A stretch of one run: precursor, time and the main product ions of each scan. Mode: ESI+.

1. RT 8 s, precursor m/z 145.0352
intense (over 30%): m/z 122.0191
moderate (10 to 30%): m/z 84.9597, 121.9661
faint (up to 10%): m/z 62.9296, 78.9974, 97.0077, 102.9706, 103.9554, 104.0085, 145.0352

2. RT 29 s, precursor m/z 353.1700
intense (over 30%): m/z 353.1715
moderate (10 to 30%): m/z 110.0717
faint (up to 10%): m/z 84.0810, 235.1062, 258.9770

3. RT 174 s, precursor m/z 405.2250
intense (over 30%): m/z 405.2248
moderate (10 to 30%): m/z 387.2146

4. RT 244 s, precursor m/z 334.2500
intense (over 30%): m/z 81.0701, 85.0649, 93.0698, 95.0850, 107.0858, 135.0977, 147.1169, 298.2258, 315.2320

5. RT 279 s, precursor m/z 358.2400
intense (over 30%): m/z 358.2433
moderate (10 to 30%): m/z 81.0699, 105.0700, 109.1008, 135.1169, 149.1329
faint (up to 10%): m/z 51.9357, 52.0498, 95.0861, 107.0864, 198.2434

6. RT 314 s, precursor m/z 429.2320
intense (over 30%): m/z 52.8342, 86.6986, 100.5631, 142.8638, 171.7080, 263.6441, 362.1251

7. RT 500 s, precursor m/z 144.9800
intense (over 30%): m/z 121.9661
moderate (10 to 30%): m/z 62.9294, 103.9555
faint (up to 10%): m/z 122.9704, 144.9821

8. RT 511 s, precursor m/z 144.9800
intense (over 30%): m/z 121.9661
moderate (10 to 30%): m/z 62.9294, 103.9555
faint (up to 10%): m/z 122.9699, 144.9821

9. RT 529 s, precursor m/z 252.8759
intense (over 30%): m/z 184.8887
faint (up to 10%): m/z 85.0993, 193.1585

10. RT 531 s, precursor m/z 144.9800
intense (over 30%): m/z 121.9660
moderate (10 to 30%): m/z 62.9294, 103.9555
faint (up to 10%): m/z 122.9703, 144.9821

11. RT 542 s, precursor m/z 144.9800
intense (over 30%): m/z 121.9661
moderate (10 to 30%): m/z 62.9294, 103.9555
faint (up to 10%): m/z 122.9706, 144.9821

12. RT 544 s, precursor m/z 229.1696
intense (over 30%): m/z 229.1694
faint (up to 10%): m/z 87.8773

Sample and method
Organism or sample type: Rattus
Mass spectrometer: Q Exactive
Preparation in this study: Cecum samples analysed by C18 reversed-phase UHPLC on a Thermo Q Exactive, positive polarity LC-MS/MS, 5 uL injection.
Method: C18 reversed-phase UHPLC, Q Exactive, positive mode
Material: cecum
Study: SEED - Rat Cecum
